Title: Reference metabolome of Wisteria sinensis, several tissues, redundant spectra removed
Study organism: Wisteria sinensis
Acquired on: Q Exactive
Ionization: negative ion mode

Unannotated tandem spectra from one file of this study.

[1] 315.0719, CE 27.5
85.0282(2%) / 108.0204(68%) / 109.0284(24%) / 152.0105(34%) / 153.0183(28%) / 165.0186(2%) / 315.0718(100%)

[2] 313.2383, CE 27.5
59.0125(100%) / 253.2168(6%) / 271.2276(41%) / 272.2309(3%) / 313.2381(11%)

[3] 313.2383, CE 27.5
59.0125(100%) / 185.0065(4%) / 253.2167(5%) / 271.2276(41%) / 272.2317(3%) / 313.2379(13%)

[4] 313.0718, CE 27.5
121.0285(100%) / 122.0318(3%) / 181.0651(4%) / 225.0553(6%) / 313.0717(15%)

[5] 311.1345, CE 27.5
59.0125(100%) / 71.0126(11%) / 85.0283(4%) / 89.0228(2%) / 101.0231(9%) / 113.0235(3%) / 159.0294(3%) / 161.0445(9%) / 189.0546(4%) / 251.1132(19%)

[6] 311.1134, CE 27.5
59.0125(100%) / 71.0125(11%) / 73.0283(4%) / 77.0383(2%) / 79.0180(2%) / 85.0283(4%) / 87.0073(3%) / 89.0231(2%) / 101.0232(6%) / 117.0337(6%) / 121.0281(9%) / 125.0342(2%) / 135.0438(2%) / 159.0434(2%) / 161.0454(3%) / 166.0263(5%) / 187.0391(3%) / 239.0378(9%) / 283.0601(19%)

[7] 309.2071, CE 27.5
57.0331(3%) / 97.0282(3%) / 111.0804(15%) / 137.0961(2%) / 151.0390(3%) / 151.0749(2%) / 152.0829(3%) / 163.1116(4%) / 165.1272(8%) / 171.1015(5%) / 179.1433(4%) / 181.1224(3%) / 195.1383(3%) / 197.1177(35%) / 209.1540(9%) / 211.1335(8%) / 223.1330(3%) / 247.2070(7%) / 263.2007(3%) / 291.1966(100%) / 292.2007(8%) / 309.2065(97%)

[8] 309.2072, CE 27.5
57.0331(4%) / 59.0126(6%) / 81.0332(4%) / 83.0124(7%) / 83.0491(5%) / 97.0647(4%) / 123.0439(3%) / 123.0802(3%) / 125.0962(11%) / 139.1119(13%) / 163.1122(9%) / 165.1277(17%) / 167.1068(7%) / 181.1228(5%) / 193.1594(6%) / 197.1175(4%) / 209.1176(54%) / 247.2067(17%) / 273.1856(4%) / 291.1966(100%) / 292.1999(9%) / 309.2060(34%)

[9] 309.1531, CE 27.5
148.0521(53%) / 179.0166(8%) / 180.0421(100%) / 181.0453(4%) / 265.2173(8%) / 291.1961(3%) / 309.1540(6%)

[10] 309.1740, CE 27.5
79.9560(10%) / 95.9510(2%) / 96.9588(87%) / 122.9746(3%) / 309.1739(100%)

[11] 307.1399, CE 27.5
58.0046(2%) / 59.0125(43%) / 71.0125(22%) / 72.9917(2%) / 73.0281(2%) / 83.0126(2%) / 85.0283(6%) / 89.0232(21%) / 95.0126(1%) / 99.0804(22%) / 101.0232(15%) / 113.0234(8%) / 119.0339(7%) / 127.0753(2%) / 129.0909(2%) / 141.0911(2%) / 145.0861(66%) / 146.0893(1%) / 187.0969(2%) / 307.1397(100%)

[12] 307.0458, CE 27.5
55.0176(5%) / 59.0125(25%) / 69.0332(100%) / 71.0125(12%) / 72.9918(3%) / 85.0282(4%) / 89.0232(10%) / 95.0125(3%) / 97.0282(22%) / 99.0076(24%) / 99.0802(10%) / 101.0233(7%) / 113.0235(4%) / 119.0337(3%) / 121.0283(5%) / 127.0754(4%) / 141.0187(6%) / 145.0861(32%) / 182.0447(2%) / 185.0083(34%) / 187.0760(3%) / 307.0470(3%)

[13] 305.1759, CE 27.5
59.0125(7%) / 71.0489(39%) / 81.0332(3%) / 95.0490(18%) / 106.0413(2%) / 109.0647(14%) / 121.0646(6%) / 135.0805(4%) / 147.0439(2%) / 147.0805(4%) / 161.0601(3%) / 165.0914(12%) / 189.1278(15%) / 205.1590(8%) / 233.1180(6%) / 243.1752(9%) / 249.1491(11%) / 261.1857(2%) / 269.1545(3%) / 287.1651(78%) / 288.1687(7%) / 305.1758(100%)

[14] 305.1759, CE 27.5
59.0125(11%) / 71.0489(39%) / 81.0332(5%) / 93.0333(3%) / 95.0490(19%) / 109.0648(15%) / 121.0649(7%) / 127.0753(3%) / 135.0803(4%) / 147.0806(3%) / 161.0598(4%) / 165.0913(13%) / 189.1281(14%) / 205.1594(10%) / 231.1383(3%) / 233.1179(9%) / 243.1754(10%) / 249.1491(15%) / 261.1857(3%) / 287.1653(85%) / 288.1689(8%) / 305.1758(100%)

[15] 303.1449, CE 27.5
59.0125(100%) / 71.0125(13%) / 73.0281(9%) / 83.0127(3%) / 85.0284(3%) / 89.0233(5%) / 101.0233(7%) / 113.0232(5%) / 141.0409(2%)

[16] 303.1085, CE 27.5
59.0125(100%) / 71.0124(16%) / 72.9918(24%) / 75.0072(8%) / 89.0231(29%) / 97.0648(13%) / 99.0074(12%) / 117.0183(17%) / 121.0650(6%) / 125.0229(8%) / 135.0289(9%) / 139.0750(8%) / 141.0177(6%) / 142.9974(44%) / 149.0599(11%) / 153.0547(9%) / 167.0705(17%) / 173.0083(9%) / 174.0160(9%) / 181.0859(6%) / 185.1173(22%) / 225.0754(15%)

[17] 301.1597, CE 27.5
59.0124(1%) / 77.8702(1%) / 93.0871(1%) / 107.0129(1%) / 118.9591(1%) / 123.0076(2%) / 124.0157(1%) / 138.0314(1%) / 139.0584(1%) / 151.0028(1%) / 211.0216(1%) / 217.0716(2%) / 261.1823(1%) / 285.1342(1%) / 286.1363(2%) / 299.1436(1%) / 301.1598(100%)

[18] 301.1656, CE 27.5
135.0440(4%) / 165.1274(4%) / 183.1381(100%) / 184.1417(5%) / 227.1282(5%) / 301.1655(9%)

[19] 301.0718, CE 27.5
109.0284(7%) / 121.0283(4%) / 123.0079(3%) / 124.0156(79%) / 133.0286(13%) / 135.0442(5%) / 138.0318(2%) / 139.0391(100%) / 140.0428(4%) / 161.0235(100%) / 162.0269(5%) / 164.0109(2%) / 179.0343(4%) / 286.0427(2%) / 301.0719(23%)

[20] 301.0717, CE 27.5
107.0126(4%) / 108.0206(11%) / 123.0078(3%) / 136.0157(13%) / 164.0107(25%) / 179.0342(100%) / 180.0376(4%) / 196.0007(17%) / 286.0477(2%) / 301.0715(6%)

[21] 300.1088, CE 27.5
68.0128(3%) / 123.0314(7%) / 132.0291(3%) / 138.0550(100%) / 139.0585(3%) / 167.0577(2%) / 180.0657(6%) / 300.1085(10%)

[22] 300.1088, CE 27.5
94.0368(2%) / 123.0315(13%) / 137.0234(3%) / 138.0268(2%) / 138.0550(100%) / 139.0581(3%) / 300.1089(4%)

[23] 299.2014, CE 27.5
59.0125(2%) / 138.0551(1%) / 174.9921(1%) / 217.0023(3%) / 284.0319(1%) / 299.2013(100%)

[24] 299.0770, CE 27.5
71.0126(2%) / 93.0333(62%) / 137.0233(100%) / 138.0269(3%) / 138.0551(3%)

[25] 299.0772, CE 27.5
71.0126(2%) / 93.0333(76%) / 137.0233(100%) / 138.0266(3%)

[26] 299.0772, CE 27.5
71.0125(2%) / 93.0333(52%) / 137.0233(100%) / 138.0266(3%) / 138.0550(5%)

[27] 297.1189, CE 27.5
59.0125(100%) / 71.0125(52%) / 72.9918(27%) / 85.0282(15%) / 87.0074(38%) / 89.0231(44%) / 101.0232(40%) / 113.0232(12%) / 118.9891(7%) / 119.0339(21%) / 123.0804(8%) / 135.0650(20%) / 161.0442(9%) / 166.0360(7%) / 179.0551(9%) / 237.0951(7%) / 279.1249(6%) / 287.7848(6%)

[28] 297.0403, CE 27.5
59.0125(7%) / 63.0226(2%) / 65.0020(2%) / 71.0125(3%) / 89.0232(3%) / 101.0230(2%) / 107.0129(2%) / 133.0285(6%) / 135.0443(2%) / 159.0436(2%) / 181.0653(2%) / 183.0445(2%) / 201.0552(2%) / 224.0480(2%) / 225.0559(2%) / 239.0340(2%) / 241.0501(2%) / 267.0295(4%) / 268.0378(4%) / 269.0454(38%) / 270.0492(2%) / 297.0404(100%)

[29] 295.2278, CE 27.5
57.0331(1%) / 59.0126(6%) / 68.9326(1%) / 71.0126(1%) / 76.0699(1%) / 89.0235(1%) / 98.9548(2%) / 101.0228(1%) / 113.0961(2%) / 139.0039(1%) / 142.1051(1%) / 175.1059(1%) / 179.1437(1%) / 181.1229(1%) / 183.1377(3%) / 195.1384(28%) / 196.1421(1%) / 202.0043(1%) / 277.2171(23%) / 278.2200(1%) / 295.2277(100%)

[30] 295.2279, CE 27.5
59.0125(10%) / 71.0125(2%) / 111.0802(2%) / 113.0962(4%) / 157.0861(85%) / 158.0898(3%) / 277.2172(66%) / 278.2208(5%) / 295.2278(100%)

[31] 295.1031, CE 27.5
58.0045(2%) / 59.0125(57%) / 71.0125(32%) / 71.0562(2%) / 72.9917(3%) / 75.0072(2%) / 83.0124(3%) / 85.0282(7%) / 87.0075(2%) / 89.0230(40%) / 95.0125(2%) / 101.0232(23%) / 113.0232(15%) / 115.0391(2%) / 119.0338(18%) / 131.0337(2%) / 133.0495(2%) / 143.0341(2%) / 149.0443(2%) / 161.0444(2%) / 179.0553(3%) / 295.1031(100%)

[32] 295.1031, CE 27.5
58.0047(5%) / 59.0125(75%) / 69.9111(6%) / 71.0125(45%) / 72.9917(6%) / 73.0281(2%) / 83.0125(3%) / 85.0281(8%) / 89.0231(56%) / 95.0125(3%) / 101.0231(32%) / 113.0233(19%) / 119.0339(27%) / 133.0496(4%) / 143.0340(2%) / 149.0449(2%) / 161.0449(3%) / 179.0551(3%) / 295.1031(100%)

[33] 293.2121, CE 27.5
59.0123(1%) / 68.0240(2%) / 69.0332(1%) / 71.0126(1%) / 72.9916(1%) / 83.0487(1%) / 89.0230(1%) / 96.9588(15%) / 99.0802(1%) / 113.0959(1%) / 125.0958(1%) / 139.1119(3%) / 153.1278(2%) / 167.1434(1%) / 191.1797(3%) / 220.1463(1%) / 221.1547(2%) / 224.1411(1%) / 236.1042(1%) / 247.2059(3%) / 275.2003(1%) / 293.2116(100%)

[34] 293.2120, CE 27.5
59.0123(1%) / 89.9932(1%) / 111.0803(1%) / 112.8808(1%) / 113.0955(1%) / 165.8999(1%) / 167.1066(1%) / 179.1433(2%) / 195.1381(15%) / 196.1447(2%) / 205.1232(1%) / 223.1331(12%) / 224.1409(1%) / 228.1355(1%) / 231.2119(1%) / 238.8328(1%) / 256.1312(6%) / 275.2010(11%) / 293.2120(100%)

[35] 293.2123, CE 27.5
59.0125(5%) / 68.0242(7%) / 69.0333(2%) / 71.0125(3%) / 89.0233(1%) / 101.0229(1%) / 123.0801(1%) / 151.1118(3%) / 166.9101(1%) / 169.1225(3%) / 192.1147(1%) / 193.1590(2%) / 197.1177(37%) / 198.1205(1%) / 220.1470(4%) / 221.1543(7%) / 231.2115(1%) / 236.1046(5%) / 249.2220(1%) / 275.2015(19%) / 276.2053(1%) / 293.2122(100%)

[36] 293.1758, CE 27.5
71.0125(8%) / 177.0913(5%) / 192.1147(8%) / 205.1227(8%) / 218.0942(2%) / 220.1463(51%) / 221.1540(100%) / 222.1576(6%) / 236.1049(72%) / 237.1088(5%) / 293.1757(8%)

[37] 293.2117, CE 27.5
57.0332(1%) / 59.0125(3%) / 68.0241(6%) / 71.0124(2%) / 85.0281(1%) / 89.0231(1%) / 111.0803(1%) / 161.0448(1%) / 166.9096(1%) / 179.1429(1%) / 181.1231(1%) / 195.1383(15%) / 196.1431(1%) / 205.1228(1%) / 205.1592(1%) / 211.1330(1%) / 223.1336(10%) / 228.1362(1%) / 256.1309(3%) / 265.2179(1%) / 275.2013(8%) / 293.2121(100%)

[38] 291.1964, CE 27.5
57.0331(2%) / 59.0125(4%) / 68.0241(5%) / 69.0334(1%) / 83.0490(1%) / 95.0491(1%) / 109.0646(1%) / 111.0804(16%) / 113.0960(1%) / 119.0490(1%) / 121.0282(1%) / 135.1166(1%) / 137.0960(1%) / 139.1122(1%) / 149.0966(1%) / 167.1067(2%) / 177.1277(2%) / 179.1066(3%) / 195.1383(9%) / 247.2065(4%) / 273.1861(2%) / 291.1964(100%)

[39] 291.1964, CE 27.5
57.0331(2%) / 59.0124(1%) / 68.0242(1%) / 93.0696(1%) / 97.0645(1%) / 121.1011(15%) / 122.1045(1%) / 123.0802(1%) / 125.0960(8%) / 141.1272(1%) / 147.0800(1%) / 185.1175(16%) / 186.1204(1%) / 193.1582(1%) / 197.1175(4%) / 209.1178(1%) / 211.1331(2%) / 223.1347(1%) / 247.1339(1%) / 247.2070(1%) / 273.1859(2%) / 291.1964(100%)

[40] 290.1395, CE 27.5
84.0442(3%) / 148.0757(7%) / 161.0961(14%) / 204.1022(100%) / 205.1055(6%) / 246.1497(4%) / 290.1396(3%)

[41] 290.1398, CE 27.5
84.0441(4%) / 148.0758(9%) / 161.0963(13%) / 204.1023(100%) / 205.1057(5%) / 246.1496(4%) / 290.1395(2%)

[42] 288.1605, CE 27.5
59.0125(7%) / 81.0333(1%) / 92.0495(1%) / 93.0333(2%) / 108.0443(5%) / 109.0283(5%) / 134.0237(39%) / 135.0318(9%) / 136.0394(40%) / 137.0238(2%) / 137.0427(1%) / 148.0392(1%) / 149.0461(1%) / 176.0344(5%) / 288.1605(100%)

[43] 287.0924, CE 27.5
65.0383(3%) / 91.0540(12%) / 93.0334(4%) / 109.0283(31%) / 121.0283(25%) / 123.0077(3%) / 124.0156(4%) / 125.0235(3%) / 135.0441(100%) / 136.0156(3%) / 136.0475(5%) / 137.0236(3%) / 147.0442(4%) / 149.0233(6%) / 150.0312(64%) / 163.0391(7%) / 165.0547(29%) / 177.0546(3%) / 255.0655(3%) / 257.0452(6%) / 272.0687(20%) / 287.0923(83%)

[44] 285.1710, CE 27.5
59.0125(100%) / 133.0286(3%) / 199.0403(2%)

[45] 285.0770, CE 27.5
59.0124(2%) / 65.0017(2%) / 78.9577(7%) / 91.0176(29%) / 95.0127(2%) / 107.0125(4%) / 108.0206(9%) / 133.0284(16%) / 134.0363(78%) / 135.0077(20%) / 148.0156(18%) / 149.0237(4%) / 149.0598(27%) / 151.0025(5%) / 153.0184(36%) / 175.0394(4%) / 180.0055(23%) / 199.0401(3%) / 211.1333(5%) / 269.0452(7%) / 270.0530(19%) / 285.0769(100%)

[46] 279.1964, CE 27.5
50.0239(2%) / 52.8969(2%) / 59.0125(8%) / 71.0125(4%) / 84.9795(2%) / 96.9584(2%) / 101.0231(3%) / 111.0805(2%) / 181.1224(21%) / 191.1060(2%) / 197.0879(2%) / 209.1176(11%) / 242.1161(3%) / 261.1854(12%) / 273.7280(2%) / 279.1963(100%)

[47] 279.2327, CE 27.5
240.7561(1%) / 279.2328(100%)

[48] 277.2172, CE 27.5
59.0125(2%) / 71.0124(1%) / 233.2269(1%) / 259.2062(1%) / 277.2172(100%)

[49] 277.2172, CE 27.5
59.0125(3%) / 71.0125(1%) / 205.1591(1%) / 233.2264(1%) / 277.2170(100%)

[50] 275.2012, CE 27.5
59.0124(11%) / 71.0125(2%) / 90.8924(2%) / 177.1646(2%) / 188.8885(2%) / 231.2112(9%) / 232.2797(2%) / 275.2012(100%)

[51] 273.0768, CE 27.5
57.0333(2%) / 65.0019(4%) / 81.0333(27%) / 83.0126(9%) / 93.0334(10%) / 107.0128(3%) / 119.0492(22%) / 123.0441(45%) / 125.0234(12%) / 151.0028(6%) / 167.0341(100%) / 168.0376(4%) / 179.0342(9%) / 189.0553(4%) / 273.0769(64%)

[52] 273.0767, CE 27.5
57.0332(2%) / 65.0018(3%) / 81.0332(37%) / 83.0125(9%) / 93.0333(5%) / 107.0127(3%) / 119.0491(34%) / 120.0524(2%) / 123.0440(45%) / 125.0232(15%) / 151.0027(6%) / 167.0340(100%) / 168.0374(4%) / 179.0343(5%) / 189.0549(5%) / 229.0863(2%) / 273.0766(73%)

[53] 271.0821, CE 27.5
59.0123(5%) / 69.0335(3%) / 71.0124(7%) / 71.0630(5%) / 71.0664(6%) / 72.9919(3%) / 83.0121(3%) / 83.0491(4%) / 99.0074(9%) / 109.0650(7%) / 112.9865(6%) / 125.0237(4%) / 125.0955(3%) / 142.9973(4%) / 153.0549(7%) / 161.0463(3%) / 174.0160(100%) / 176.1610(3%) / 193.0493(6%) / 211.0613(4%) / 225.9630(3%) / 271.0815(12%)

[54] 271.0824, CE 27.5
71.0125(6%) / 72.9918(6%) / 99.0075(9%) / 109.0283(5%) / 109.0651(8%) / 112.9869(7%) / 128.0343(13%) / 133.1504(4%) / 139.0764(5%) / 143.0450(19%) / 153.0544(7%) / 174.0161(100%) / 175.0203(7%) / 193.0497(7%) / 241.0504(5%) / 261.0328(7%)

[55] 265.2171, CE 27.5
59.0125(1%) / 96.9589(7%) / 163.0377(1%) / 247.2054(1%) / 265.2169(100%)

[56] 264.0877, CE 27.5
70.0285(24%) / 71.0126(5%) / 91.0541(5%) / 96.9919(7%) / 114.0185(100%) / 117.0334(9%) / 129.0183(3%) / 134.0601(25%) / 146.0449(5%) / 160.0759(2%) / 188.0712(3%) / 220.1421(3%) / 232.0610(11%)

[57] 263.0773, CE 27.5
59.0125(100%) / 113.0236(2%)

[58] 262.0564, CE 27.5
57.0331(5%) / 69.0330(6%) / 71.0124(5%) / 85.0282(66%) / 87.0438(5%) / 96.0442(100%) / 97.0282(14%) / 99.0075(6%) / 112.0392(4%) / 115.0390(4%) / 126.0550(4%) / 128.0342(8%) / 129.0182(23%) / 140.0345(8%) / 141.0186(7%) / 142.0130(3%) / 158.0447(24%) / 159.0289(4%) / 200.0556(4%) / 202.0351(3%) / 219.0505(3%) / 262.0564(5%)

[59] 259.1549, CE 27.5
53.9965(3%) / 59.0124(2%) / 71.0727(5%) / 78.9577(5%) / 83.0490(5%) / 84.0203(2%) / 96.9684(5%) / 147.9431(2%) / 163.1121(6%) / 165.1273(5%) / 198.9113(3%) / 209.1176(100%) / 210.1212(7%) / 227.1284(8%) / 228.1290(2%) / 231.0301(3%) / 259.1570(2%)

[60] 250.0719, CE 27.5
71.0126(7%) / 88.0391(79%) / 91.0541(2%) / 114.0185(5%) / 115.0026(13%) / 132.0292(100%) / 135.0443(5%) / 206.0810(2%) / 250.0717(20%)
